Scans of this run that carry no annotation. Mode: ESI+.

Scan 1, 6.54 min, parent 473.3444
200.9849 49
233.0614 54
310.9549 51
327.3036 46
333.1345 56
352.1283 46
473.3449 999

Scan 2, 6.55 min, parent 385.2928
132.1064 52
133.1010 47
173.1162 44
185.1253 61
297.2719 63
310.3159 46
324.3307 101
385.2921 999

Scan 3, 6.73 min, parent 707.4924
133.0833 7
177.1139 9
184.0749 73
185.0746 12
186.0740 13
207.0487 7
282.9896 6
361.2332 6
503.3120 7
707.4927 999

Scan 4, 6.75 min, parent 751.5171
107.0885 38
184.0728 88
481.2067 38
664.9301 31
751.5203 999

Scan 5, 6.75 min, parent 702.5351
98.9172 36
133.0872 388
141.1574 42
177.1105 185
184.0743 999
185.0721 53
221.1310 50
459.2824 62
503.3021 163
644.0026 103

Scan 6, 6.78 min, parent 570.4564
131.0710 33
133.0858 999
134.0863 31
135.0978 28
177.1121 548
178.1193 53
195.1236 50
219.1207 36
221.1361 108
222.1306 47
239.0832 29
239.1464 120
283.1735 125
284.1786 26
301.2278 25
327.2002 117
328.1996 32
371.2285 490
372.2305 115
417.3676 31
437.1984 27
509.2619 32
509.2908 45
531.2601 66
570.4631 28

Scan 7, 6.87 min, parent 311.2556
214.8738 63
234.8838 46
240.9098 62
256.1343 45
265.1180 49
309.2140 55
309.3266 54
311.2574 999

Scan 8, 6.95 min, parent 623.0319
287.9477 38
289.9439 56
290.9268 42
291.9389 43
331.9532 117
351.9595 60
353.9568 50
393.9709 192
395.9677 41
413.9769 146
415.9718 138
455.9868 155
457.9835 59
475.9930 200
477.9892 349
478.9860 56
540.0071 999
541.0103 121
558.0165 325
559.0172 43
623.0325 977

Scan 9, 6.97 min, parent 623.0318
125.9912 38
287.9471 42
289.9431 70
290.9257 36
311.9455 40
329.9577 36
331.9534 114
351.9585 92
353.9546 53
373.9657 44
391.9725 35
393.9695 220
395.9652 35
413.9750 142
415.9728 156
455.9872 182
457.9832 55
475.9940 214
477.9895 380
478.9878 59
540.0062 886
541.0084 107
558.0162 301
559.0190 35
623.0322 999

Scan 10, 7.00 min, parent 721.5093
184.0750 34
721.5067 999

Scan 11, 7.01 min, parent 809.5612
124.9999 52
128.9873 51
184.0722 999
195.0282 53
205.0847 58
284.9550 53
285.0025 87
622.0336 73
625.5168 73
751.5101 51
809.5646 292

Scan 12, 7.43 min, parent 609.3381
159.1207 31
209.1169 31
283.2682 44
327.1669 75
329.1778 186
330.1731 40
347.1850 282
349.1868 77
365.1954 101
366.1934 39
463.2967 36
607.3864 40
609.3386 999

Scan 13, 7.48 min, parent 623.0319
269.9377 44
289.9434 64
290.9257 42
329.9597 36
331.9526 109
351.9619 75
353.9563 51
373.9624 36
393.9708 222
395.9643 41
413.9781 131
415.9724 171
455.9877 197
457.9836 74
475.9936 209
477.9893 354
540.0059 955
541.0087 105
558.0169 367
559.0193 46
623.0314 999

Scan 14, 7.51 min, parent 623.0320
269.9370 44
287.9470 48
289.9455 59
290.9290 51
331.9538 125
351.9625 72
353.9564 52
373.9607 37
393.9709 208
413.9784 132
415.9731 125
455.9867 178
457.9844 63
475.9946 227
477.9888 346
478.9916 56
540.0052 999
541.0095 109
558.0182 324
559.0162 39
623.0315 976

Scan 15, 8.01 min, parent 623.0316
204.9732 41
269.9351 39
287.9483 45
289.9442 79
290.9286 44
291.9376 42
329.9591 52
331.9542 123
333.9496 36
351.9590 91
353.9579 38
373.9651 39
393.9689 206
413.9768 139
415.9721 128
455.9874 196
457.9826 59
475.9936 185
477.9890 402
478.9872 42
540.0062 999
541.0092 122
558.0158 328
623.0318 985

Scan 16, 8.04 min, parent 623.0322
287.9486 50
289.9424 69
331.9530 115
333.9507 45
351.9585 100
353.9564 48
393.9698 194
395.9679 38
413.9751 147
415.9712 146
455.9865 203
457.9814 55
475.9935 199
477.9894 360
478.9872 38
540.0048 998
541.0068 122
558.0157 340
559.0159 46
623.0327 999

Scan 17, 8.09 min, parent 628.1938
167.0569 204
223.0632 883
224.0682 110
225.0436 456
226.0422 94
227.0383 68
267.0005 96
270.2400 111
281.0513 118
285.0102 492
286.0098 126
287.0053 87
297.0820 64
299.0612 822
300.0645 234
301.0654 75
303.0227 180
304.0298 72
355.0697 999
356.0715 282
357.0682 187
359.0291 340
360.0288 111
361.0302 72
371.1023 145
373.0809 229
429.0850 84
430.0903 82

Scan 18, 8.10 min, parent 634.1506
224.0653 122
225.0377 106
299.0521 89
300.0727 143
302.0581 108
303.0515 102
329.2406 97
356.0730 129
357.0587 123
357.0845 104
358.0706 248
361.0289 148
611.3474 117
634.1513 999

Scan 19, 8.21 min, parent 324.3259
124.0841 27
324.3255 999

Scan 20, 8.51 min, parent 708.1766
167.0545 32
184.0742 119
213.2186 23
220.0706 27
223.0605 59
224.0612 31
225.0416 70
285.0179 24
287.0075 29
299.0647 47
300.0576 29
301.0611 44
303.0131 30
305.0140 39
306.0319 23
340.1968 23
356.0721 89
357.0701 112
358.0722 54
359.0270 29
361.0297 91
362.0232 36
363.0277 38
372.1054 27
373.0959 49
608.0450 25
705.5065 27
708.1680 999

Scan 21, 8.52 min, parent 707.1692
167.0565 100
184.0729 289
185.0845 46
223.0634 140
224.0642 59
225.0424 111
227.0373 82
285.0114 58
287.0170 45
299.0661 113
300.0606 94
301.0637 116
305.0095 40
343.0087 43
355.0714 186
356.0690 119
357.0732 166
358.0696 97
359.0297 177
360.0342 87
361.0306 116
362.0291 44
363.0305 48
373.0830 43
374.0769 40
431.0900 100
432.0852 45
707.1695 999

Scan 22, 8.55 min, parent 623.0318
269.9393 37
287.9489 36
289.9432 72
290.9288 38
291.9379 38
311.9489 37
331.9531 110
333.9500 39
351.9604 83
353.9565 49
393.9700 195
395.9656 55
413.9761 147
415.9720 144
455.9868 194
457.9833 51
475.9937 244
477.9882 376
478.9890 48
540.0054 999
541.0082 115
558.0168 286
623.0317 965

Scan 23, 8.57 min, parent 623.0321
269.9358 44
287.9472 43
289.9409 80
291.9379 38
331.9529 118
351.9609 81
353.9544 51
373.9631 47
393.9712 201
395.9663 43
413.9751 164
415.9719 134
455.9879 204
457.9850 76
475.9929 203
477.9880 369
478.9871 42
540.0064 999
541.0089 124
558.0167 333
623.0325 984

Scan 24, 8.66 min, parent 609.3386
109.1063 29
153.0604 31
193.1230 25
197.0816 25
220.1811 27
223.0594 42
520.3717 26
609.3381 999

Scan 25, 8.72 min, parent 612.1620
221.0791 61
223.0637 520
224.0598 74
225.0428 406
226.0413 89
227.0377 164
239.0925 89
241.0972 47
266.9954 58
268.9765 62
280.2701 49
281.0482 120
282.0513 51
283.2650 93
284.9967 57
297.0851 139
299.0602 999
300.0618 276
302.0544 64
339.0450 49
355.0718 490
356.0765 109
373.0779 54
384.3548 65
456.9913 45
539.9853 45
609.3329 261
610.3446 181

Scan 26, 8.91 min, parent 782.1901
109.1041 54
146.9810 124
184.0731 999
215.9910 48
225.0654 82
283.0526 50
285.0095 85
287.0065 63
300.0573 83
355.0829 51
356.0703 135
357.0716 113
361.0246 65
362.0304 79
368.0526 49
370.3602 46
433.0950 47
593.4890 63
782.1871 341

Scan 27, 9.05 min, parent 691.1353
173.1586 27
184.0701 62
223.0626 132
224.0669 39
225.0450 70
226.0527 60
227.0334 30
235.1240 35
287.0118 88
299.0638 160
300.0577 64
301.0593 154
302.0633 66
323.2198 66
355.0670 144
356.0677 138
357.0721 89
358.0605 45
359.0323 74
360.0285 42
361.0236 47
372.0991 58
373.0889 37
376.0817 35
383.3354 81
432.0952 29
629.4711 47
691.1366 999

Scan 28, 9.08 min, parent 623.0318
289.9438 68
291.9361 39
331.9532 103
333.9486 43
349.9664 40
351.9599 74
353.9546 46
393.9698 204
395.9656 40
413.9762 139
415.9723 158
455.9878 216
457.9830 64
475.9935 214
477.9894 363
478.9866 43
540.0056 999
541.0078 115
558.0168 308
559.0210 39
623.0314 995

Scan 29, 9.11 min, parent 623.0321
269.9375 36
287.9453 41
289.9431 75
290.9278 38
291.9397 40
331.9521 90
351.9589 78
353.9549 36
393.9698 232
395.9669 35
413.9756 139
415.9727 138
455.9874 179
457.9845 65
475.9940 212
477.9886 389
478.9885 48
540.0061 925
541.0086 101
558.0163 327
559.0177 37
623.0315 999

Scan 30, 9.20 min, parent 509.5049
96.9236 24
97.0997 21
98.1046 26
226.2153 76
227.2153 21
253.2644 189
254.2470 713
255.2499 194
256.2692 49
271.2726 89
272.2764 21
277.1344 21
281.2961 107
282.2806 999
283.2821 132
299.3017 107
300.3101 21
301.3173 32
310.3131 67
469.3722 20
472.4435 21
507.3249 27

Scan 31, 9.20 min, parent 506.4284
175.9794 38
253.1417 31
253.2656 78
254.2469 999
271.2732 65
281.2910 71
282.2780 719
283.2816 45
299.2989 49
310.3101 78
337.2432 56

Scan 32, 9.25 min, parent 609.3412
121.0992 39
125.0943 42
164.0798 44
225.1062 57
239.2349 63
280.2577 49
308.2922 116
309.3230 134
310.3150 194
311.3153 87
313.2783 44
322.0933 38
323.3076 63
324.2916 300
325.2963 47
326.3087 59
327.3414 93
328.3523 37
339.3404 41
341.3141 86
349.1815 40
439.2100 87
440.2222 71
495.2639 146
591.5756 38
607.4611 49
607.5713 41
609.3369 999

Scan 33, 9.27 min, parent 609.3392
158.9873 51
186.0838 44
239.0912 90
281.2648 43
282.2823 41
308.2992 73
309.3226 94
310.3132 290
311.3094 89
323.3051 84
324.2921 259
325.3260 105
327.3346 73
328.3374 47
341.3169 82
383.1492 43
439.1962 44
495.2640 71
572.9759 44
609.3382 999

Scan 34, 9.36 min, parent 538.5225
135.1180 54
236.2366 48
252.2752 85
253.2688 57
254.2536 33
256.2588 66
264.2682 999
265.2691 310
281.2888 78
282.2794 912
283.2791 272
284.2825 59
299.3050 53
311.3137 47
343.8377 32
367.3560 48
411.0345 35
497.2730 40
536.6226 50

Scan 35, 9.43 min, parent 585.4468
135.1186 58
151.1519 61
177.1248 136
280.2677 99
281.2744 53
289.9525 63
303.1161 53
393.9705 59
475.9877 80
558.0250 249
559.0239 58
583.4359 116
583.4951 143
585.4479 999

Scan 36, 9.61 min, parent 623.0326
287.9459 50
289.9431 56
290.9286 41
291.9391 36
329.9578 37
331.9532 112
333.9477 37
351.9597 83
373.9667 37
393.9697 218
395.9662 38
413.9759 127
415.9722 159
455.9864 174
457.9826 60
475.9914 199
477.9894 379
540.0054 996
541.0069 100
558.0172 327
559.0182 39
623.0318 999

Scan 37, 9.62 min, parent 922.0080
223.0619 73
226.0385 17
239.0898 40
268.9767 14
281.0505 26
285.0110 17
297.0796 48
298.0862 18
299.0605 117
300.0632 40
355.0694 231
356.0721 75
357.0651 51
359.0280 190
360.0242 52
361.0272 33
371.1011 115
372.1121 27
373.0764 57
374.0718 30
415.0320 38
429.0947 91
430.0915 29
431.0898 28
445.1197 48
447.1031 23
789.9830 24
922.0124 999

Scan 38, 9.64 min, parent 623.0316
269.9373 36
287.9481 48
289.9424 70
290.9287 51
291.9405 39
329.9584 46
331.9527 95
333.9487 42
351.9594 93
353.9559 45
373.9637 51
393.9703 264
395.9652 48
413.9761 140
415.9737 130
455.9891 169
457.9826 52
475.9934 212
477.9893 385
478.9879 40
540.0059 988
541.0071 111
558.0172 345
623.0315 999

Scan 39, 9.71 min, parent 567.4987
102.0952 40
107.0820 36
138.1341 37
281.2942 81
282.2820 388
283.2742 35
284.2953 39
299.3006 74
300.3193 50
309.3199 73
310.3118 644
311.3155 134
312.3188 48
327.3376 62
565.4783 39
567.4946 999

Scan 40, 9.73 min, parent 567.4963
117.9598 33
123.1153 43
231.0323 31
281.2943 35
282.2799 554
283.2826 109
299.3031 106
309.3270 68
310.3092 504
311.3151 140
327.2970 37
327.3380 96
399.3057 34
522.8709 38
567.4936 999

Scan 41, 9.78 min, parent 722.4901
383.1403 22
439.2022 162
440.2072 45
495.2656 898
496.2687 247
497.2715 41
551.3279 999
552.3305 357
553.3348 64
607.3905 772
608.3934 315
609.3959 61
663.4534 392
664.4569 170
665.4625 39
685.4354 386

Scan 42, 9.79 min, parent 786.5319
123.0911 28
124.0866 999
125.0799 173
184.0731 59
439.2036 72
495.2647 383
496.2700 81
551.3278 478
552.3316 132
607.3920 378
608.3943 148
609.3962 35
663.4542 163
664.4505 87
665.4578 28

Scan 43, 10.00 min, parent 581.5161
95.0805 50
101.0674 40
181.1935 40
211.0937 47
258.9573 44
282.2754 67
343.9160 44
579.4899 145
581.5121 999

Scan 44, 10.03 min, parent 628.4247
249.0774 234
263.0949 149
277.0760 159
291.0893 91
305.1091 159
311.0775 336
320.0918 92
325.0926 114
338.1006 154
353.1261 118
529.3198 238
530.3245 319
531.3279 103
532.3236 187
543.3354 113
544.3408 115
571.3627 210
572.3704 999
573.3780 545
574.3709 474
575.3701 153
585.3765 285
587.3990 270
588.4001 339
589.3953 192
590.3930 118
605.4033 183
626.5389 106

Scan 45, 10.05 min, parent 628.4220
249.0800 127
277.0804 178
295.0489 100
311.0753 270
313.0844 115
320.0886 102
325.0934 122
353.1250 120
529.3162 244
530.3212 271
531.3200 137
532.3212 162
543.3413 136
571.3658 226
572.3720 999
573.3691 511
574.3724 380
575.3727 173
585.3804 221
586.3873 99
587.3940 296
588.4005 271
589.4004 107
590.4026 162
605.4098 162
606.4058 134
607.4116 121
625.5435 142

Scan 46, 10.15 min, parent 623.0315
287.9486 42
289.9433 71
290.9257 44
331.9549 126
349.9652 38
351.9608 95
352.9412 37
353.9556 50
373.9648 46
391.9720 46
393.9704 239
413.9792 132
415.9737 127
455.9883 178
457.9830 75
475.9948 215
477.9898 428
478.9832 49
540.0063 979
541.0089 167
558.0169 339
559.0231 42
623.0324 999

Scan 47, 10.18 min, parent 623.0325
125.9943 41
269.9360 69
287.9482 37
289.9432 80
290.9272 36
291.9379 50
309.9532 36
331.9521 108
333.9504 41
349.9634 51
351.9614 91
353.9515 53
373.9630 42
393.9712 257
395.9697 39
413.9758 174
415.9733 149
455.9862 194
457.9846 70
475.9950 265
477.9899 388
478.9758 42
540.0071 999
541.0106 120
558.0167 282
559.0187 55
623.0318 857

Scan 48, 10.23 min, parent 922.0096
234.1450 28
629.0276 29
790.0097 47
922.0095 999

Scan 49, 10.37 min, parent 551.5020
115.9653 60
117.9635 61
221.0426 52
298.3385 62
355.0703 52
380.0233 49
405.3521 53
551.4970 999

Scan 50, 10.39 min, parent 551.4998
133.9786 67
151.0718 46
173.0299 40
190.9768 42
232.0812 46
296.2680 46
298.1001 60
551.5025 999

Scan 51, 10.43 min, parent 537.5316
163.1472 47
211.0641 47
256.2639 43
281.2889 59
282.2791 999
283.2601 72
283.2858 154
284.2851 45
299.3109 122
300.3093 43
311.2886 64

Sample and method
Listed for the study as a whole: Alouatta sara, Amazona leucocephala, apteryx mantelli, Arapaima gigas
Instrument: maXis
Extract: methanol, 6x diluted
Method: Kinetex Polar C18, qTOF maXis, positive mode
Project: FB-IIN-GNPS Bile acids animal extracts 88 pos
